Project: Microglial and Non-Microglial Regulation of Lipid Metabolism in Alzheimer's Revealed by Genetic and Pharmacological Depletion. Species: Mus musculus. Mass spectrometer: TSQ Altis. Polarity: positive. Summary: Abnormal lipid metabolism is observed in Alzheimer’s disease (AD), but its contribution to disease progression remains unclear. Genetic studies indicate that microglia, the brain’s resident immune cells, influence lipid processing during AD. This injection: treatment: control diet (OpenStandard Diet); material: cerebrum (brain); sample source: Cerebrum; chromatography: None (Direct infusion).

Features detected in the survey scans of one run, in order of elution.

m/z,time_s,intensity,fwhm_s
704.1,347,2.4e5,10
999.4,347,2.2e5,9
687.6,348,2.8e5,38
728.4,349,2.5e5,11
916.3,349,2.3e5,15
717.5,350,3.5e5,42
898.9,350,2.9e5,16
621.1,352,2.3e5,7
877.3,352,2.3e5,12
977.6,352,2.2e5,18
896.2,353,3.3e5,20
939.5,353,2.3e5,33
931.2,353,2.2e5,18
866.3,354,2.9e5,11
944.1,354,2.3e5,9
925.1,354,2.3e5,20
956.5,354,2.2e5,30
689.7,354,2.2e5,10
934.5,354,2.4e5,20
914.0,355,3.9e5,13
857.6,355,3.1e5,388
936.5,355,2.7e5,22
919.6,355,2.4e5,15
962.3,355,2.2e5,5
752.7,356,1.1e6,6
878.6,356,2.9e5,15
852.1,356,2.7e5,8
827.0,356,2.6e5,13
984.5,356,2.6e5,38
976.5,356,2.5e5,26
983.5,356,2.3e5,62
965.3,358,2.2e5,7
717.2,359,3.6e5,17
890.5,359,2.8e5,63
727.2,359,2.7e5,11
880.0,359,2.3e5,8
988.0,359,2.3e5,17
961.8,359,2.2e5,22
982.2,359,2.2e5,17
988.6,359,2.2e5,212
